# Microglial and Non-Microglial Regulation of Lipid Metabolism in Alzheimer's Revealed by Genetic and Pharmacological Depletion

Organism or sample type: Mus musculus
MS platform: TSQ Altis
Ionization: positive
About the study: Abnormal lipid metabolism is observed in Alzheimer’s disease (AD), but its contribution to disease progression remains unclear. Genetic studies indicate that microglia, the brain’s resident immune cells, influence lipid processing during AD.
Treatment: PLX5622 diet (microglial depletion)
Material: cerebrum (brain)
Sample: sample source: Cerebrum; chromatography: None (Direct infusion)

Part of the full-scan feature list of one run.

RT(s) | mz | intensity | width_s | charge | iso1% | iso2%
35 | 593.7 | 2.2e5 | 18 | - | - | -
36 | 945.0 | 2.5e5 | 17 | - | - | -
36 | 925.3 | 2.5e5 | 28 | - | - | -
36 | 672.3 | 2.5e5 | 33 | - | - | -
36 | 963.3 | 2.3e5 | 19 | - | - | -
36 | 641.0 | 2.0e5 | 8 | - | - | -
36 | 908.2 | 2.0e5 | 11 | - | - | -
37 | 938.9 | 2.7e5 | 8 | - | - | -
37 | 957.5 | 2.6e5 | 290 | - | - | -
37 | 934.0 | 2.6e5 | 270 | - | - | -
37 | 554.1 | 2.4e5 | 18 | - | - | -
37 | 663.9 | 1.9e5 | 8 | - | - | -
37 | 577.8 | 1.6e5 | 13 | - | - | -
38 | 983.4 | 2.5e5 | 279 | - | - | -
38 | 689.8 | 2.4e5 | 6 | - | - | -
38 | 717.9 | 2.3e5 | 5 | - | - | -
38 | 641.7 | 2.1e5 | 20 | - | - | -
39 | 885.9 | 2.4e5 | 10 | - | - | -
39 | 944.2 | 2.3e5 | 13 | - | - | -
39 | 997.5 | 2.3e5 | 5 | - | - | -
39 | 553.1 | 2.2e5 | 26 | - | - | -
39 | 982.1 | 2.2e5 | 13 | - | - | -
39 | 667.9 | 2.1e5 | 9 | 1 | 63 | -
39 | 609.0 | 2.1e5 | 8 | - | - | -
39 | 560.8 | 1.9e5 | 19 | - | - | -
40 | 964.2 | 2.6e5 | 14 | - | - | -
40 | 949.2 | 2.6e5 | 24 | - | - | -
40 | 959.9 | 2.5e5 | 276 | - | - | -
40 | 999.0 | 2.4e5 | 7 | - | - | -
40 | 594.2 | 2.2e5 | 22 | - | - | -
40 | 586.9 | 2.2e5 | 8 | - | - | -
40 | 664.9 | 2.1e5 | 19 | - | - | -
40 | 592.3 | 2.0e5 | 7 | - | - | -
40 | 513.4 | 2.0e5 | 12 | - | - | -
40 | 636.5 | 1.9e5 | 265 | - | - | -
41 | 932.2 | 2.3e5 | 18 | - | - | -
41 | 650.4 | 2.1e5 | 22 | - | - | -
41 | 644.4 | 2.1e5 | 19 | - | - | -
41 | 522.8 | 2.0e5 | 14 | - | - | -
41 | 540.0 | 1.9e5 | 10 | - | - | -
41 | 568.5 | 1.9e5 | 10 | - | - | -
41 | 584.7 | 1.6e5 | 9 | - | - | -
41 | 636.3 | 1.5e5 | 285 | - | - | -
42 | 851.3 | 2.7e5 | 15 | - | - | -
42 | 967.9 | 2.5e5 | 315 | - | - | -
43 | 880.0 | 2.7e5 | 12 | - | - | -
43 | 998.5 | 2.6e5 | 21 | - | - | -
43 | 582.9 | 1.9e5 | 8 | - | - | -
43 | 611.9 | 1.8e5 | 11 | - | - | -
43 | 533.7 | 1.6e5 | 10 | - | - | -
44 | 995.0 | 2.6e5 | 260 | - | - | -
44 | 556.1 | 2.3e5 | 19 | - | - | -
44 | 558.9 | 2.2e5 | 9 | - | - | -
45 | 990.2 | 2.5e5 | 14 | - | - | -
46 | 958.0 | 2.6e5 | 12 | - | - | -
46 | 670.8 | 2.6e5 | 11 | - | - | -
46 | 554.4 | 2.5e5 | 21 | - | - | -
46 | 997.0 | 2.3e5 | 24 | - | - | -
46 | 655.9 | 2.2e5 | 267 | - | - | -
46 | 691.8 | 2.0e5 | 6 | - | - | -
47 | 999.4 | 2.6e5 | 280 | - | - | -
47 | 982.9 | 2.5e5 | 16 | - | - | -
47 | 576.0 | 2.5e5 | 29 | - | - | -
47 | 891.3 | 2.4e5 | 17 | - | - | -
47 | 588.5 | 2.4e5 | 15 | - | - | -
47 | 577.0 | 2.2e5 | 14 | - | - | -
47 | 609.9 | 1.9e5 | 19 | - | - | -
48 | 597.1 | 2.6e5 | 33 | - | - | -
48 | 641.4 | 2.4e5 | 265 | - | - | -
48 | 650.7 | 2.3e5 | 260 | - | - | -
48 | 628.0 | 2.1e5 | 9 | - | - | -
49 | 937.1 | 2.5e5 | 258 | - | - | -
49 | 592.7 | 2.1e5 | 9 | - | - | -
49 | 565.6 | 2.1e5 | 12 | - | - | -
50 | 920.6 | 2.7e5 | 14 | - | - | -
50 | 642.7 | 2.6e5 | 16 | - | - | -
50 | 980.0 | 2.5e5 | 6 | - | - | -
50 | 616.3 | 2.3e5 | 27 | - | - | -
51 | 949.7 | 2.7e5 | 45 | - | - | -
51 | 975.0 | 2.5e5 | 288 | - | - | -
51 | 544.9 | 2.3e5 | 9 | - | - | -
51 | 685.6 | 2.0e5 | 264 | - | - | -
51 | 587.7 | 1.9e5 | 7 | - | - | -
52 | 965.6 | 2.6e5 | 272 | - | - | -
52 | 945.2 | 2.5e5 | 8 | - | - | -
52 | 550.9 | 2.1e5 | 6 | - | - | -
53 | 981.2 | 2.7e5 | 289 | - | - | -
53 | 889.0 | 2.6e5 | 4 | - | - | -
53 | 604.8 | 2.5e5 | 251 | - | - | -
53 | 598.3 | 2.4e5 | 18 | - | - | -
53 | 539.1 | 2.2e5 | 24 | - | - | -
53 | 605.7 | 2.2e5 | 15 | - | - | -
53 | 607.0 | 2.1e5 | 11 | - | - | -
53 | 660.3 | 2.0e5 | 263 | - | - | -
53 | 626.4 | 1.7e5 | 259 | - | - | -
54 | 940.5 | 2.6e5 | 263 | - | - | -
54 | 943.1 | 2.6e5 | 268 | - | - | -
54 | 656.5 | 2.6e5 | 260 | - | - | -
54 | 939.6 | 2.6e5 | 35 | - | - | -
54 | 984.3 | 2.5e5 | 266 | - | - | -
54 | 610.3 | 2.5e5 | 251 | - | - | -
54 | 973.0 | 2.4e5 | 264 | - | - | -
54 | 639.6 | 2.3e5 | 281 | - | - | -
54 | 587.0 | 2.2e5 | 7 | - | - | -
55 | 988.5 | 2.6e5 | 266 | - | - | -
55 | 620.5 | 2.3e5 | 256 | - | - | -
55 | 644.7 | 2.2e5 | 9 | - | - | -
55 | 987.4 | 2.2e5 | 7 | - | - | -
55 | 902.9 | 2.1e5 | 7 | - | - | -
55 | 608.1 | 1.8e5 | 15 | - | - | -
56 | 927.8 | 2.6e5 | 270 | - | - | -
56 | 936.6 | 2.5e5 | 17 | - | - | -
56 | 989.9 | 2.5e5 | 269 | - | - | -
56 | 647.7 | 2.4e5 | 265 | - | - | -
56 | 626.9 | 2.4e5 | 256 | - | - | -
56 | 957.0 | 2.4e5 | 270 | - | - | -
56 | 565.0 | 2.2e5 | 8 | - | - | -
56 | 634.6 | 2.1e5 | 279 | - | - | -
56 | 511.1 | 2.1e5 | 6 | - | - | -
56 | 664.6 | 2.0e5 | 289 | - | - | -
56 | 643.9 | 1.9e5 | 259 | - | - | -
56 | 564.1 | 1.6e5 | 10 | - | - | -
57 | 893.1 | 2.7e5 | 263 | - | - | -
57 | 677.7 | 2.6e5 | 257 | - | - | -
57 | 657.9 | 2.6e5 | 263 | - | - | -
57 | 961.1 | 2.5e5 | 259 | - | - | -
57 | 648.5 | 2.4e5 | 300 | - | - | -
57 | 666.3 | 2.3e5 | 258 | - | - | -
57 | 609.7 | 2.0e5 | 250 | - | - | -
57 | 608.6 | 1.1e5 | 254 | - | - | -
58 | 889.4 | 2.6e5 | 257 | - | - | -
58 | 853.8 | 2.3e5 | 246 | - | - | -
58 | 640.5 | 2.2e5 | 263 | - | - | -
58 | 611.9 | 1.9e5 | 251 | - | - | -
59 | 687.9 | 2.6e5 | 247 | - | - | -
59 | 996.6 | 2.5e5 | 258 | - | - | -
59 | 648.2 | 2.4e5 | 253 | - | - | -
59 | 592.1 | 2.2e5 | 14 | - | - | -
59 | 576.5 | 2.0e5 | 27 | - | - | -
59 | 652.1 | 1.5e5 | 252 | - | - | -
60 | 964.5 | 2.6e5 | 250 | - | - | -
60 | 983.8 | 2.4e5 | 257 | 1 | 84 | -
60 | 955.6 | 2.4e5 | 259 | - | - | -
60 | 616.9 | 2.4e5 | 254 | - | - | -
60 | 909.1 | 2.3e5 | 267 | - | - | -
60 | 977.1 | 1.7e5 | 246 | - | - | -
301 | 939.4 | 2.6e5 | 269 | - | - | -
301 | 926.1 | 2.4e5 | 252 | - | - | -
302 | 930.1 | 2.3e5 | 248 | - | - | -
302 | 702.6 | 2.0e5 | 244 | - | - | -
303 | 856.3 | 2.4e5 | 246 | - | - | -
303 | 640.8 | 1.7e5 | 6 | - | - | -
304 | 949.2 | 2.5e5 | 258 | - | - | -
304 | 668.3 | 2.4e5 | 252 | - | - | -
305 | 928.1 | 2.2e5 | 250 | - | - | -
305 | 663.0 | 1.8e5 | 251 | - | - | -
305 | 660.6 | 1.7e5 | 10 | - | - | -
306 | 909.9 | 2.6e5 | 18 | - | - | -
306 | 974.6 | 2.4e5 | 268 | - | - | -
306 | 625.9 | 2.0e5 | 12 | - | - | -
307 | 825.0 | 2.7e5 | 8 | - | - | -
307 | 728.0 | 2.7e5 | 272 | - | - | -
307 | 877.4 | 2.5e5 | 5 | - | - | -
308 | 989.4 | 2.5e5 | 268 | - | - | -
308 | 963.2 | 2.2e5 | 9 | - | - | -
308 | 706.1 | 1.4e5 | 6 | - | - | -
309 | 615.9 | 2.6e5 | 251 | - | - | -
309 | 954.8 | 2.5e5 | 6 | - | - | -
309 | 715.3 | 2.2e5 | 7 | - | - | -
309 | 605.9 | 1.2e5 | 6 | - | - | -
309 | 909.6 | 2.4e5 | 6 | - | - | -
309 | 686.7 | 1.9e5 | 261 | - | - | -
309 | 685.8 | 1.9e5 | 10 | - | - | -
309 | 601.9 | 1.6e5 | 6 | - | - | -
310 | 881.4 | 2.7e5 | 255 | - | - | -
310 | 718.4 | 2.7e5 | 7 | - | - | -
310 | 892.1 | 2.5e5 | 10 | - | - | -
310 | 714.3 | 2.3e5 | 9 | - | - | -
310 | 687.1 | 1.9e5 | 10 | - | - | -
310 | 612.7 | 1.6e5 | 9 | - | - | -
311 | 983.2 | 2.5e5 | 9 | - | - | -
311 | 906.4 | 2.3e5 | 8 | - | - | -
311 | 949.0 | 2.2e5 | 14 | - | - | -
311 | 650.4 | 1.8e5 | 10 | - | - | -
312 | 658.5 | 2.1e5 | 8 | - | - | -
312 | 645.2 | 2.1e5 | 13 | - | - | -
312 | 900.2 | 2.0e5 | 8 | - | - | -
312 | 618.7 | 1.7e5 | 5 | - | - | -
313 | 874.2 | 2.7e5 | 14 | - | - | -
313 | 619.3 | 2.5e5 | 290 | - | - | -
313 | 667.2 | 2.5e5 | 12 | - | - | -
313 | 956.3 | 2.4e5 | 263 | - | - | -
313 | 966.5 | 2.3e5 | 10 | - | - | -
313 | 936.7 | 2.3e5 | 30 | - | - | -
313 | 932.1 | 2.4e5 | 257 | - | - | -
313 | 630.2 | 2.1e5 | 10 | - | - | -
313 | 985.6 | 2.1e5 | 263 | - | - | -
313 | 994.9 | 2.0e5 | 7 | - | - | -
313 | 656.9 | 2.0e5 | 27 | - | - | -
313 | 685.4 | 1.9e5 | 26 | - | - | -
